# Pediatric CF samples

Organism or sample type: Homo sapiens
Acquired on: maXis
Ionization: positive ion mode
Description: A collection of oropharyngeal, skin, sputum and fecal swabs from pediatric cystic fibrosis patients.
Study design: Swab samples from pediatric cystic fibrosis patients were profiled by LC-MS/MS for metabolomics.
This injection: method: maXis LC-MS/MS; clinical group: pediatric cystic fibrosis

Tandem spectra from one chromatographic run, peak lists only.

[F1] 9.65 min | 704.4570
225.0356 13
248.9999 10
267.0113 9
269.0254 8
295.0064 20
297.0217 100
298.0232 11
313.0153 17
315.0327 93
333.0411 7
371.0956 21
427.1560 14
651.3325 10
701.4557 8

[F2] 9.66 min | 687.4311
179.0299 6
211.0146 5
223.0232 6
225.0359 14
226.0386 6
251.0178 9
267.0117 5
269.0205 9
297.0202 100
298.0191 6
301.0134 11
315.0328 81
316.0338 8
371.0932 16

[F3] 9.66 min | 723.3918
227.1222 1
283.2614 2
305.0395 2
323.1462 2
337.1068 2
423.2010 2
424.2021 4
599.4269 3
611.2662 2
667.3293 17
668.3354 6
721.4149 6
721.4973 2
723.3905 100

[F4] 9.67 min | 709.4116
199.1647 2
227.1930 2
255.2301 2
297.0200 2
337.1018 3
365.1322 3
577.2585 2
579.2733 5
607.3403 1
651.3372 4
653.3523 9
654.3552 3
707.3946 34
709.4114 100

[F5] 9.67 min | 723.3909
117.0872 2
175.1291 2
236.9998 1
283.2596 2
333.0365 3
337.1060 4
349.1240 1
611.2725 4
612.2774 2
667.3260 19
668.3267 3
721.4218 4
721.4893 3
723.3918 100

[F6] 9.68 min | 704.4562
225.0379 18
249.0011 11
267.0123 7
269.0264 7
295.0066 21
297.0218 100
298.0269 10
313.0165 16
315.0316 88
316.0394 7
365.1319 7
369.0778 10
371.0951 23
372.1014 7

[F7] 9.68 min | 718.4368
239.0896 31
267.0866 15
295.1505 15
311.0003 15
311.0731 16
323.1474 40
367.1401 30
397.2197 22
423.2002 100
424.2032 29
497.2709 33
525.2668 21
715.4955 31
716.5016 24

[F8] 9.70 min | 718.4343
267.0831 24
323.1455 27
325.1980 58
326.1981 20
339.0675 29
367.0618 22
367.1324 30
393.2932 38
397.2109 19
423.2004 100
497.2660 22
525.2664 36
715.4908 60
716.4995 35

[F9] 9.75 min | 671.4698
149.0556 6
161.0998 6
163.0785 5
175.1459 5
271.2422 6
279.2443 6
366.1379 6
371.2421 5
387.2502 6
599.4221 6
600.4395 19
601.4355 11
669.4929 14
671.4712 100

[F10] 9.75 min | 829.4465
233.1123 12
309.2796 42
365.1333 15
366.1342 13
407.2085 18
415.3497 9
483.3861 19
484.3827 12
826.5914 26
826.6299 19
827.5683 19
827.6027 15
827.7096 13
829.4401 100

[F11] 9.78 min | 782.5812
115.0705 15
117.0882 25
175.1318 22
186.1200 13
233.1737 17
244.1671 10
291.2097 11
349.2592 12
563.3968 13
737.5057 10
779.4544 100
780.4564 71
780.5300 20
780.5643 17

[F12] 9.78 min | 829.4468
233.1228 13
309.2763 21
315.0944 14
337.0988 11
365.1297 32
403.2386 11
415.3560 14
483.3816 38
484.3813 20
490.3523 11
513.3426 12
515.3643 38
827.6311 16
829.4440 100

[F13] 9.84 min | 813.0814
115.0713 26
117.0879 49
157.1173 41
175.1288 100
186.1208 43
215.1407 33
233.1705 71
291.2133 64
389.2525 55
407.2976 26
447.2986 35
505.3334 43
737.4984 27
813.0900 69

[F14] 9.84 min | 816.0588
117.0869 18
175.1301 40
186.1233 46
215.1426 45
233.1710 33
389.2493 24
447.2959 26
505.3370 40
621.4132 44
737.5038 32
813.0887 35
813.5750 65
814.0686 26
816.0618 100

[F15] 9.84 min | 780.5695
115.0720 40
117.0866 52
157.1186 51
175.1313 100
185.1174 29
233.1718 89
244.1607 26
337.1004 88
438.2920 28
465.3354 34
505.3301 27
679.4569 28
737.4984 30
780.5635 26

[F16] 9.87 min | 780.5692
117.0882 44
175.1295 58
184.0699 35
233.1721 100
243.1715 34
337.1024 91
338.1064 36
365.1230 63
389.2545 44
465.3635 55
467.3063 35
737.5016 60
777.5599 39
778.5610 38

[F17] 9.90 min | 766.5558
133.0833 11
159.1305 12
175.1294 12
233.1705 22
283.2603 49
284.2617 17
319.2048 15
337.1061 12
365.1384 100
505.3398 13
763.4585 31
764.4816 12
764.5881 13
764.6578 64

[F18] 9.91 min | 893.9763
133.0807 27
159.0957 32
163.0766 62
177.1085 66
207.1024 100
208.1062 35
221.1369 36
233.1216 29
251.1293 57
353.2134 29
559.3195 23
645.3798 29
891.5648 24
893.9783 44

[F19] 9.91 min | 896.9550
119.0496 21
133.0833 100
147.0443 58
177.1109 49
207.1023 38
208.1049 17
221.1364 26
426.2520 18
557.3251 20
893.4643 26
893.9781 22
894.4667 60
894.9683 22
896.9440 52

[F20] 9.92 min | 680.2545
175.1417 5
337.1036 35
338.1045 12
365.1346 100
366.1343 19
677.4962 7
678.4658 5
678.5092 5
678.5999 5

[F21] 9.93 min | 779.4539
115.0725 9
117.0861 10
175.1273 14
215.1499 8
291.2107 7
337.0948 8
389.2523 13
408.2616 6
505.3294 11
621.4125 10
705.3810 6
776.4835 6
777.4761 7
779.4541 100

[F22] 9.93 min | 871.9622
119.0497 20
133.0818 100
134.0827 17
147.0412 23
159.0961 16
163.0752 34
177.1055 20
189.0929 21
207.1023 80
233.1168 19
251.1306 47
295.1522 30
708.6542 24
871.9566 45

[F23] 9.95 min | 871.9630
119.0478 20
133.0837 36
147.0381 20
163.0729 35
177.1058 64
207.1024 59
251.1305 100
295.1494 16
469.2795 18
533.3867 16
708.6495 21
868.7068 21
869.6376 43
871.9558 43

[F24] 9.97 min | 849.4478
89.0543 16
119.0471 27
133.0815 100
147.0437 32
163.0742 47
177.1087 43
191.0708 21
207.1021 99
221.1342 20
251.1276 51
283.2586 17
295.1548 15
533.3854 38
601.3519 15

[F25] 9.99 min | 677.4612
199.1667 15
227.1972 6
283.2585 6
337.1033 42
365.1336 100
366.1390 16
489.3573 5
674.5141 4
675.4820 8
677.4626 15

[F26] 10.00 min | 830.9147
89.0538 23
119.0478 41
133.0828 100
147.0424 46
159.0977 27
163.0741 46
177.1075 56
207.1012 78
251.1264 62
309.2744 28
381.2270 38
383.2073 22
828.4536 23
830.9131 67

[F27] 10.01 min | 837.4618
117.0908 15
175.1232 9
233.1755 15
309.2787 30
310.2854 12
533.3691 12
833.4008 16
833.8846 17
834.6333 17
834.6892 9
835.4733 12
835.5561 11
835.6522 9
837.4552 100

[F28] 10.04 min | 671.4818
147.1157 7
176.0968 5
183.1387 7
261.1485 6
283.2540 6
300.2859 7
331.1849 5
333.3141 5
347.1447 5
387.2556 6
391.2448 9
417.2191 7
669.5086 13
671.4838 100

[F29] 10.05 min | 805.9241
133.0824 58
147.0434 50
163.0768 57
177.1074 37
207.1017 92
251.1289 66
341.0109 43
365.1324 81
465.3689 59
471.1442 40
527.2108 100
528.2119 31
583.2719 51
713.4030 39

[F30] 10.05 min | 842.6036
117.0883 49
175.1280 45
186.1203 49
233.1725 69
291.2132 30
331.2327 30
349.2486 28
838.4601 36
839.4565 34
839.5050 36
839.5629 45
839.6221 27
840.5694 38
842.6024 100
